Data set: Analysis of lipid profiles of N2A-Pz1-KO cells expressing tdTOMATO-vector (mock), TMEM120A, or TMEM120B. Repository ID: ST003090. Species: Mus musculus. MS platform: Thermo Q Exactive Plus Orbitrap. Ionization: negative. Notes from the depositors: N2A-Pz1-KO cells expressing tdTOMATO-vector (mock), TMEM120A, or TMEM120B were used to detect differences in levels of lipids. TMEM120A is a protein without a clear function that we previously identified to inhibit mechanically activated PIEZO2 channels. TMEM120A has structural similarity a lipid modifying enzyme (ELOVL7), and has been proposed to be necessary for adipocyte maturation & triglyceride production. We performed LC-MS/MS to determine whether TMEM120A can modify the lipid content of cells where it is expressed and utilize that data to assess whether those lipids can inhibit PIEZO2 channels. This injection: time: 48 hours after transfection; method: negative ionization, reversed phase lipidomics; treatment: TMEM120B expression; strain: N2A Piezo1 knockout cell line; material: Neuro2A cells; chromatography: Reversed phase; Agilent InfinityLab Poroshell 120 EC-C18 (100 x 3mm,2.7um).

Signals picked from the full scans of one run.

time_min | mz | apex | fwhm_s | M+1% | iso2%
13.64 | 943.6320 | 6.4e4 | 6 | - | -
13.65 | 881.6135 | 3.6e5 | 13 | - | -
13.65 | 1143.2548 | 2.7e5 | 6 | 75 | -
13.65 | 764.5828 | 2.2e5 | 19 | - | -
13.65 | 233.1546 | 1.3e5 | 21 | - | -
13.65 | 1124.9234 | 6.7e4 | 5 | 84 | -
13.65 | 277.1443 | 5.8e4 | 3 | - | -
13.66 | 288.0305 | 2.9e5 | 56 | - | -
13.66 | 816.6323 | 2.3e5 | 8 | 35 | -
13.66 | 744.5438 | 2.0e5 | 6 | 70 | -
13.66 | 952.2669 | 1.8e5 | 9 | - | -
13.66 | 962.1679 | 7.5e4 | 4 | - | -
13.66 | 651.9120 | 8.0e4 | 7 | - | -
13.66 | 818.8555 | 5.6e4 | 4 | - | -
13.66 | 983.6046 | 4.8e4 | 3 | - | -
13.67 | 1143.7570 | 2.5e5 | 5 | - | -
13.67 | 882.6163 | 1.4e5 | 9 | - | -
13.67 | 730.5302 | 8.0e4 | 7 | - | -
13.67 | 834.3038 | 7.1e4 | 8 | - | -
13.67 | 515.4296 | 5.8e4 | 5 | - | -
13.67 | 823.6067 | 4.8e4 | 4 | - | -
13.68 | 815.6305 | 3.8e5 | 14 | - | -
13.68 | 623.9174 | 1.2e5 | 15 | - | -
13.68 | 227.0539 | 7.8e4 | 9 | - | -
13.69 | 240.9833 | 1.1e5 | 15 | - | -
13.70 | 776.5260 | 2.0e5 | 11 | 63 | -
13.70 | 820.7771 | 1.5e5 | 5 | - | -
13.70 | 722.5344 | 8.4e4 | 4 | - | -
13.71 | 661.5561 | 3.2e5 | 8 | - | -
13.71 | 411.3841 | 2.7e5 | 9 | - | -
13.71 | 392.3613 | 1.4e5 | 7 | - | -
13.71 | 581.3716 | 9.8e4 | 5 | - | -
13.71 | 241.1445 | 9.0e4 | 5 | - | -
13.72 | 677.5526 | 3.1e5 | 9 | 49 | -
13.72 | 702.5080 | 2.7e5 | 5 | - | -
13.72 | 745.5588 | 2.2e5 | 6 | - | -
13.72 | 537.5077 | 2.0e5 | 6 | - | -
13.72 | 699.5177 | 1.1e5 | 7 | - | -
13.72 | 814.5424 | 1.0e5 | 7 | 78 | -
13.72 | 313.1644 | 9.0e4 | 3 | - | -
13.72 | 1098.6249 | 8.9e4 | 3 | - | -
13.72 | 817.8367 | 8.0e4 | 4 | - | -
13.73 | 822.6041 | 3.6e5 | 12 | - | -
13.73 | 1142.7530 | 3.0e5 | 8 | - | -
13.73 | 253.2172 | 1.9e5 | 4 | - | -
13.73 | 536.4949 | 1.8e5 | 10 | - | -
13.73 | 796.5478 | 1.6e5 | 13 | - | -
13.73 | 297.2433 | 1.3e5 | 21 | - | -
13.73 | 389.2889 | 1.1e5 | 3 | - | -
13.73 | 488.3790 | 1.0e5 | 4 | - | -
13.73 | 736.5293 | 9.5e4 | 3 | - | -
13.73 | 1042.8433 | 9.4e4 | 6 | - | -
13.73 | 233.1030 | 6.8e4 | 5 | - | -
13.73 | 391.3579 | 3.5e5 | 9 | - | -
13.73 | 227.2016 | 2.9e5 | 6 | - | -
13.73 | 662.5594 | 1.5e5 | 11 | - | -
13.73 | 661.5174 | 1.3e5 | 20 | - | -
13.73 | 778.2983 | 1.3e5 | 7 | - | -
13.73 | 421.4049 | 1.3e5 | 3 | - | -
13.73 | 960.3530 | 1.2e5 | 8 | - | -
13.73 | 267.1436 | 1.1e5 | 5 | - | -
13.73 | 292.0250 | 1.0e5 | 22 | - | -
13.73 | 975.0333 | 1.0e5 | 4 | - | -
13.73 | 270.2518 | 6.8e4 | 11 | - | -
13.74 | 250.1448 | 3.5e5 | 8 | - | -
13.74 | 277.1808 | 2.5e5 | 10 | - | -
13.74 | 822.3208 | 2.2e5 | 11 | - | -
13.74 | 698.5142 | 2.0e5 | 6 | - | -
13.74 | 877.6194 | 1.9e5 | 11 | - | -
13.74 | 699.4795 | 1.7e5 | 11 | - | -
13.74 | 412.3874 | 1.2e5 | 5 | - | -
13.74 | 594.3795 | 1.0e5 | 6 | - | -
13.74 | 961.0211 | 9.2e4 | 5 | - | -
13.74 | 699.2729 | 8.9e4 | 5 | - | -
13.74 | 650.4036 | 8.8e4 | 19 | - | -
13.75 | 266.1511 | 3.0e5 | 20 | - | -
13.75 | 337.3110 | 1.9e5 | 8 | - | -
13.75 | 298.1561 | 1.8e5 | 10 | - | -
13.75 | 974.6731 | 1.6e5 | 6 | - | -
13.75 | 758.2909 | 1.6e5 | 11 | - | -
13.75 | 881.6616 | 1.1e5 | 9 | - | -
13.76 | 819.0550 | 3.1e5 | 8 | 34 | -
13.76 | 309.2797 | 2.0e5 | 8 | - | -
13.76 | 383.3529 | 1.0e5 | 8 | - | -
13.76 | 315.2538 | 6.8e4 | 5 | - | -
13.77 | 698.2696 | 2.7e5 | 11 | - | -
13.77 | 310.2751 | 2.4e5 | 11 | - | -
13.77 | 257.2395 | 1.6e5 | 8 | - | -
13.77 | 269.2122 | 1.3e5 | 8 | - | -
13.77 | 961.6648 | 9.9e4 | 4 | - | -
13.77 | 430.8706 | 8.6e4 | 5 | - | -
13.78 | 453.3947 | 2.8e5 | 8 | - | -
13.78 | 524.0235 | 1.6e5 | 11 | - | -
13.78 | 327.1801 | 1.3e5 | 9 | - | -
13.78 | 837.5518 | 1.2e5 | 11 | - | -
13.78 | 251.1481 | 1.1e5 | 5 | - | -
13.79 | 857.6126 | 1.8e5 | 2 | - | -
13.79 | 798.3039 | 1.7e5 | 13 | - | -
13.79 | 771.5728 | 1.6e5 | 8 | - | -
13.79 | 738.2820 | 1.4e5 | 11 | - | -
13.79 | 729.5446 | 1.4e5 | 13 | - | -
13.79 | 259.9992 | 1.1e5 | 20 | - | -
13.79 | 803.6308 | 1.1e5 | 12 | - | -
13.79 | 820.5649 | 3.0e5 | 8 | - | -
13.79 | 770.5564 | 1.7e5 | 6 | - | -
13.79 | 848.5887 | 1.6e5 | 15 | - | -
13.79 | 663.5719 | 1.4e5 | 9 | - | -
13.79 | 297.2798 | 1.3e5 | 9 | - | -
13.79 | 805.6069 | 1.3e5 | 7 | - | -
13.80 | 823.2897 | 3.5e5 | 15 | - | -
13.80 | 883.3366 | 1.2e5 | 8 | - | -
13.80 | 880.6319 | 1.1e5 | 16 | - | -
13.80 | 421.4051 | 1.1e5 | 4 | - | -
13.81 | 907.6278 | 2.3e5 | 13 | - | -
13.81 | 905.6705 | 2.2e5 | 10 | 39 | -
13.81 | 282.2518 | 2.1e5 | 6 | - | -
13.81 | 848.6224 | 2.1e5 | 12 | - | -
13.81 | 279.2328 | 1.9e5 | 20 | - | -
13.81 | 635.6346 | 1.0e5 | 4 | - | -
13.83 | 798.5286 | 2.6e5 | 10 | - | -
13.83 | 689.5333 | 1.8e5 | 5 | - | -
13.83 | 292.0250 | 1.3e5 | 4 | - | -
13.83 | 211.0975 | 1.3e5 | 21 | - | -
13.83 | 806.3009 | 1.2e5 | 10 | - | -
13.84 | 712.5303 | 1.3e5 | 11 | - | -
13.84 | 810.5301 | 1.0e5 | 8 | - | -
13.85 | 779.5451 | 2.6e5 | 7 | - | -
13.85 | 651.9482 | 1.2e5 | 4 | - | -
13.85 | 598.4972 | 7.6e4 | 5 | - | -
13.85 | 233.1030 | 6.0e4 | 4 | - | -
13.85 | 623.5450 | 3.4e5 | 7 | - | -
13.85 | 381.3736 | 3.3e5 | 9 | - | -
13.85 | 990.2673 | 3.1e5 | 10 | 39 | -
13.85 | 781.6075 | 2.5e5 | 6 | - | -
13.85 | 663.6293 | 2.3e5 | 10 | - | -
13.85 | 919.6297 | 2.2e5 | 11 | - | -
13.85 | 765.5867 | 1.7e5 | 9 | - | -
13.85 | 380.3613 | 1.5e5 | 8 | - | -
13.85 | 873.5491 | 1.5e5 | 6 | - | -
13.85 | 802.5640 | 1.4e5 | 4 | - | -
13.85 | 293.1792 | 1.2e5 | 15 | - | -
13.85 | 835.6179 | 1.0e5 | 6 | - | -
13.85 | 883.3364 | 1.0e5 | 4 | - | -
13.85 | 796.5459 | 6.7e4 | 5 | - | -
13.86 | 824.5430 | 2.7e5 | 13 | - | -
13.86 | 687.5347 | 2.0e5 | 12 | - | -
13.86 | 473.3997 | 1.7e5 | 11 | - | -
13.86 | 771.5768 | 1.5e5 | 7 | - | -
13.86 | 611.5453 | 1.3e5 | 11 | - | -
13.86 | 945.6482 | 1.0e5 | 10 | - | -
13.87 | 379.3579 | 3.5e5 | 10 | - | -
13.87 | 847.5856 | 2.3e5 | 12 | - | -
13.87 | 594.3793 | 1.0e5 | 5 | - | -
13.88 | 489.3755 | 1.0e5 | 5 | - | -
13.89 | 856.6101 | 2.5e5 | 15 | - | -
13.89 | 664.6327 | 1.6e5 | 5 | - | -
13.89 | 840.6161 | 1.5e5 | 11 | - | -
13.89 | 213.1860 | 1.4e5 | 16 | - | -
13.90 | 860.6035 | 2.8e5 | 10 | 42 | -
13.90 | 599.5449 | 1.8e5 | 9 | - | -
13.90 | 832.3246 | 1.3e5 | 12 | - | -
13.90 | 730.5671 | 1.2e5 | 6 | - | -
13.90 | 754.5561 | 9.2e4 | 6 | - | -
13.90 | 762.5473 | 8.0e4 | 7 | - | -
13.91 | 610.5418 | 3.3e5 | 8 | - | -
13.91 | 849.5488 | 2.2e5 | 8 | - | -
13.91 | 846.3431 | 1.9e5 | 9 | 36 | -
13.91 | 857.6313 | 1.3e5 | 7 | - | -
13.91 | 678.5366 | 1.2e5 | 8 | - | -
13.91 | 773.5354 | 9.4e4 | 8 | - | -
13.92 | 738.5448 | 2.6e5 | 10 | - | -
13.92 | 529.4467 | 2.3e5 | 11 | - | -
13.92 | 872.5456 | 1.7e5 | 11 | - | -
13.92 | 454.2961 | 1.5e5 | 6 | - | -
13.92 | 835.5336 | 1.3e5 | 8 | - | -
13.92 | 635.6345 | 1.0e5 | 2 | - | -
13.92 | 952.6298 | 8.3e4 | 9 | - | -
13.92 | 256.2396 | 7.7e4 | 6 | - | -
13.92 | 636.4245 | 6.5e4 | 5 | - | -
13.92 | 765.5475 | 6.5e4 | 9 | - | -
13.92 | 825.5461 | 2.0e5 | 12 | - | -
13.92 | 704.5251 | 9.3e4 | 8 | - | -
13.92 | 928.6181 | 9.3e4 | 3 | - | -
13.92 | 241.1445 | 8.1e4 | 17 | - | -
13.93 | 598.5421 | 3.4e5 | 10 | - | -
13.93 | 598.5159 | 1.9e5 | 12 | - | -
13.93 | 489.3854 | 9.1e4 | 8 | - | -
13.93 | 389.2695 | 8.9e4 | 8 | - | -
13.93 | 267.1601 | 5.9e4 | 16 | - | -
13.94 | 728.5512 | 3.0e5 | 8 | - | -
13.94 | 780.5717 | 2.6e5 | 11 | 71 | -
13.94 | 904.2889 | 2.3e5 | 10 | - | -
13.94 | 571.4973 | 2.1e5 | 8 | 38 | -
13.94 | 509.4571 | 1.0e5 | 8 | - | -
13.94 | 758.5708 | 9.9e4 | 5 | - | -
13.94 | 841.5825 | 8.8e4 | 5 | - | -
13.94 | 315.2538 | 8.5e4 | 8 | - | -
13.94 | 204.9403 | 7.6e4 | 21 | - | -
13.94 | 946.6511 | 5.8e4 | 4 | - | -
13.95 | 597.4732 | 1.4e5 | 11 | - | -
13.95 | 739.5480 | 1.1e5 | 6 | - | -
13.95 | 764.5627 | 1.1e5 | 13 | - | -
13.95 | 731.5777 | 8.3e4 | 7 | - | -
13.95 | 1028.8654 | 7.1e4 | 4 | - | -
13.95 | 797.5691 | 6.2e4 | 3 | - | -
13.96 | 817.6166 | 1.8e5 | 6 | - | -
13.96 | 623.9173 | 1.4e5 | 12 | - | -
13.96 | 808.5923 | 1.3e5 | 10 | - | -
13.96 | 623.4893 | 1.2e5 | 13 | - | -
13.96 | 874.5603 | 1.1e5 | 6 | 68 | -
13.96 | 519.3475 | 7.6e4 | 6 | - | -
13.96 | 914.6136 | 6.8e4 | 7 | - | -
13.96 | 255.1965 | 6.6e4 | 6 | - | -
13.96 | 555.4628 | 6.2e4 | 6 | - | -
13.97 | 660.5496 | 1.4e5 | 5 | - | -
13.97 | 888.6242 | 1.3e5 | 11 | - | -
13.97 | 1114.5245 | 1.2e5 | 8 | - | -
13.97 | 309.2797 | 7.9e4 | 9 | - | -
13.97 | 486.8976 | 6.6e4 | 4 | - | -
13.97 | 201.1132 | 6.3e4 | 3 | - | -
13.98 | 912.6336 | 2.7e5 | 13 | - | -
13.98 | 867.6342 | 2.1e5 | 10 | - | -
13.98 | 633.6190 | 1.9e5 | 10 | - | -
13.98 | 587.5196 | 1.4e5 | 12 | - | -
13.98 | 293.1756 | 1.2e5 | 9 | - | -
13.98 | 436.4240 | 1.2e5 | 12 | - | -
13.98 | 731.5649 | 1.1e5 | 10 | - | -
13.98 | 796.5667 | 9.9e4 | 7 | - | -
13.98 | 903.6166 | 9.9e4 | 10 | - | -
13.98 | 621.4737 | 9.8e4 | 11 | - | -
13.98 | 421.4049 | 8.4e4 | 11 | - | -
13.98 | 839.5675 | 8.3e4 | 6 | - | -
13.98 | 562.4980 | 7.5e4 | 4 | - | -
13.98 | 1165.7675 | 6.4e4 | 9 | - | -
13.98 | 790.5617 | 3.5e5 | 9 | - | -
13.98 | 488.3822 | 3.3e5 | 11 | - | -
13.98 | 878.6306 | 2.1e5 | 13 | - | -
13.98 | 714.5453 | 1.9e5 | 13 | 49 | -
13.98 | 623.0145 | 1.7e5 | 9 | - | -
13.98 | 267.1436 | 1.6e5 | 6 | - | -
13.98 | 560.5008 | 1.3e5 | 11 | - | -
13.98 | 962.6720 | 9.4e4 | 9 | - | -
13.98 | 389.2889 | 9.3e4 | 13 | - | -
13.98 | 898.2979 | 8.5e4 | 5 | - | -
13.98 | 533.9998 | 8.5e4 | 3 | - | -
13.98 | 1112.9598 | 7.7e4 | 5 | - | -
13.98 | 917.4181 | 5.7e4 | 6 | - | -
13.99 | 816.6144 | 2.8e5 | 23 | - | -
13.99 | 605.4782 | 2.6e5 | 12 | - | -
13.99 | 780.5557 | 2.4e5 | 16 | - | -
13.99 | 757.5609 | 2.1e5 | 17 | - | -
13.99 | 882.6253 | 1.3e5 | 11 | - | -
13.99 | 528.4497 | 9.4e4 | 7 | - | -
13.99 | 467.4103 | 9.1e4 | 19 | - | -
13.99 | 232.9753 | 5.2e4 | 7 | - | -
14.00 | 860.6325 | 1.7e5 | 9 | - | -
14.00 | 730.5762 | 1.7e5 | 5 | - | -
14.00 | 645.5575 | 1.1e5 | 6 | - | -
14.00 | 403.3346 | 6.2e4 | 12 | - | -
14.00 | 756.5882 | 6.0e4 | 4 | - | -
14.01 | 559.4974 | 3.1e5 | 9 | - | -
14.01 | 784.5492 | 1.6e5 | 9 | 64 | -
14.01 | 802.5620 | 1.1e5 | 7 | - | -
14.02 | 435.4206 | 2.3e5 | 18 | - | -
14.02 | 823.6181 | 1.6e5 | 10 | - | -
14.02 | 325.3111 | 7.6e4 | 3 | - | -
14.02 | 1113.9626 | 7.5e4 | 4 | - | -
14.02 | 989.1939 | 6.2e4 | 6 | - | -
14.02 | 1126.6551 | 5.9e4 | 6 | - | -
14.02 | 759.5018 | 5.3e4 | 7 | - | -
14.03 | 586.5161 | 2.9e5 | 11 | - | -
14.03 | 814.6432 | 2.6e5 | 9 | 70 | -
14.03 | 833.6382 | 2.3e5 | 12 | - | -
14.03 | 913.6365 | 1.4e5 | 13 | - | -
14.03 | 879.6341 | 1.3e5 | 17 | - | -
14.03 | 472.3860 | 1.2e5 | 7 | - | -
14.03 | 561.4944 | 1.2e5 | 7 | - | -
14.03 | 499.3636 | 8.4e4 | 14 | - | -
14.03 | 791.2817 | 7.8e4 | 8 | - | -
14.03 | 431.3712 | 7.6e4 | 11 | - | -
14.03 | 842.6304 | 7.0e4 | 13 | - | -
14.03 | 624.4927 | 6.4e4 | 4 | - | -
14.03 | 389.2694 | 6.3e4 | 9 | - | -
14.04 | 449.3611 | 2.6e5 | 10 | 23 | -
14.04 | 277.1444 | 6.1e4 | 19 | - | -
14.04 | 313.1645 | 5.0e4 | 3 | - | -
14.05 | 1154.9691 | 1.3e5 | 9 | - | -
14.05 | 946.3377 | 6.8e4 | 8 | - | -
14.05 | 907.6864 | 2.8e5 | 14 | - | -
14.05 | 473.3823 | 2.1e5 | 8 | - | -
14.05 | 473.2824 | 1.8e5 | 13 | - | -
14.05 | 527.4464 | 1.6e5 | 9 | - | -
14.05 | 427.3791 | 1.4e5 | 10 | - | -
14.05 | 781.5599 | 1.3e5 | 4 | - | -
14.05 | 892.6460 | 1.0e5 | 14 | - | -
14.05 | 673.5063 | 7.3e4 | 4 | - | -
14.05 | 297.2797 | 7.3e4 | 11 | - | -
14.05 | 445.3700 | 7.2e4 | 4 | - | -
14.05 | 788.9772 | 5.8e4 | 6 | - | -
14.05 | 253.1445 | 5.7e4 | 3 | - | -
14.05 | 845.8450 | 5.6e4 | 8 | - | -
14.05 | 284.2713 | 5.6e4 | 5 | - | -
14.06 | 818.5729 | 2.5e5 | 12 | 61 | -
14.06 | 555.3842 | 1.1e5 | 7 | - | -
14.06 | 867.5971 | 7.4e4 | 9 | - | -
14.06 | 898.2980 | 6.4e4 | 4 | - | -
14.07 | 1155.9729 | 1.3e5 | 5 | - | -
14.07 | 649.5044 | 1.0e5 | 16 | - | -
14.07 | 715.5649 | 7.3e4 | 12 | - | -
14.08 | 600.5124 | 3.5e5 | 10 | - | -
14.08 | 659.5465 | 2.7e5 | 18 | - | -
14.08 | 850.6375 | 2.3e5 | 11 | - | -
14.08 | 542.4896 | 1.0e5 | 12 | - | -
14.08 | 772.5660 | 1.0e5 | 4 | - | -
14.08 | 910.6479 | 8.7e4 | 16 | - | -
14.08 | 463.3458 | 6.3e4 | 6 | - | -
14.08 | 288.9978 | 6.1e4 | 6 | - | -
14.09 | 429.3756 | 2.7e5 | 10 | 34 | -
14.09 | 555.5358 | 1.7e5 | 8 | 38 | -
14.09 | 606.4816 | 1.4e5 | 11 | - | -
14.09 | 602.5092 | 1.1e5 | 12 | - | -
14.09 | 564.5359 | 1.0e5 | 8 | - | -
14.09 | 661.4391 | 7.1e4 | 4 | - | -
14.09 | 847.4119 | 5.1e4 | 9 | - | -
14.10 | 920.6405 | 1.8e5 | 14 | 66 | -
14.10 | 824.5767 | 1.6e5 | 13 | - | -
14.10 | 995.2578 | 1.3e5 | 7 | - | -
14.10 | 773.5915 | 8.1e4 | 8 | - | -
14.10 | 850.6573 | 4.7e4 | 8 | - | -
14.11 | 1021.2726 | 3.2e5 | 11 | - | -
14.11 | 438.4396 | 1.7e5 | 10 | - | -
14.11 | 908.3576 | 9.7e4 | 8 | - | -
14.11 | 686.5719 | 9.5e4 | 9 | - | -
14.11 | 932.6979 | 9.2e4 | 13 | - | -
14.11 | 700.5459 | 8.0e4 | 16 | - | -
14.11 | 824.2936 | 7.8e4 | 9 | - | -
14.11 | 443.0662 | 7.4e4 | 3 | - | -
14.11 | 509.4572 | 7.2e4 | 5 | - | -
14.11 | 756.5901 | 5.1e4 | 5 | - | -
14.11 | 839.5675 | 5.1e4 | 3 | - | -
14.11 | 792.6147 | 2.3e5 | 22 | - | -
14.11 | 601.5157 | 1.6e5 | 11 | - | -
14.11 | 492.8887 | 7.5e4 | 31 | - | -
14.11 | 603.5130 | 5.3e4 | 6 | - | -
14.12 | 628.5355 | 2.0e5 | 8 | - | -
14.12 | 850.5621 | 1.3e5 | 13 | 66 | -
14.12 | 828.5652 | 7.3e4 | 12 | - | -
14.13 | 994.2542 | 3.5e5 | 10 | - | -
14.13 | 880.6462 | 2.0e5 | 15 | 70 | 22
14.13 | 579.3936 | 1.9e5 | 18 | 43 | -
14.13 | 930.6341 | 1.8e5 | 13 | - | -
14.13 | 849.3176 | 1.2e5 | 10 | 57 | -
14.13 | 1022.2759 | 1.1e5 | 12 | - | -
14.13 | 822.2960 | 1.1e5 | 3 | - | -
14.13 | 840.6613 | 9.9e4 | 7 | - | -
14.13 | 643.4961 | 9.0e4 | 11 | - | -
14.13 | 835.5341 | 7.2e4 | 12 | - | -
14.13 | 1191.7818 | 5.8e4 | 11 | - | -
14.13 | 773.5360 | 5.1e4 | 4 | - | -
14.14 | 884.6414 | 1.4e5 | 19 | 49 | -
14.14 | 309.2798 | 6.7e4 | 5 | - | -
14.14 | 893.6497 | 6.7e4 | 13 | - | -
14.14 | 627.5666 | 5.3e4 | 4 | - | -
14.15 | 239.1288 | 1.3e5 | 9 | - | -
14.15 | 798.5993 | 8.4e4 | 8 | - | -
14.15 | 825.5810 | 8.1e4 | 11 | - | -
14.15 | 757.5780 | 6.9e4 | 8 | - | -
14.15 | 947.6631 | 5.5e4 | 7 | - | -
14.15 | 315.2288 | 5.0e4 | 4 | - | -
14.15 | 785.5541 | 5.0e4 | 6 | - | -
14.16 | 823.5838 | 2.3e5 | 15 | - | -
14.16 | 1020.3049 | 2.1e5 | 12 | - | -
14.16 | 1080.3151 | 1.5e5 | 11 | 51 | -
14.16 | 740.5609 | 1.1e5 | 15 | 55 | -
14.16 | 996.2515 | 1.1e5 | 8 | - | -
14.16 | 431.0479 | 7.3e4 | 168 | - | -
14.16 | 866.6755 | 6.7e4 | 10 | - | -
14.16 | 453.4585 | 6.4e4 | 6 | - | -
14.16 | 427.0537 | 6.2e4 | 10 | - | -
14.16 | 933.7014 | 5.5e4 | 6 | - | -
14.16 | 529.4621 | 5.5e4 | 6 | - | -
14.16 | 291.9887 | 5.0e4 | 5 | - | -
14.16 | 888.5726 | 4.5e4 | 9 | - | -
14.17 | 627.5317 | 3.8e5 | 12 | - | -
14.17 | 600.4928 | 2.2e5 | 10 | - | -
14.17 | 699.5427 | 1.9e5 | 16 | - | -
14.17 | 450.4396 | 1.8e5 | 13 | - | -
14.17 | 767.5810 | 4.6e4 | 4 | - | -
14.17 | 831.6603 | 2.0e5 | 12 | 46 | -
14.17 | 934.6560 | 1.6e5 | 15 | - | -
14.17 | 780.5847 | 1.6e5 | 10 | - | -
14.17 | 754.6227 | 8.8e4 | 16 | - | -
14.17 | 807.5521 | 7.5e4 | 14 | - | -
14.17 | 851.6064 | 6.7e4 | 13 | - | -
14.17 | 886.5563 | 4.7e4 | 3 | - | -
14.18 | 452.4552 | 3.5e5 | 12 | - | -
14.18 | 716.5606 | 3.4e5 | 10 | 47 | 16
14.18 | 954.6457 | 2.9e5 | 15 | - | -
14.18 | 419.3893 | 8.3e4 | 12 | - | -
14.18 | 738.5087 | 6.3e4 | 11 | - | -
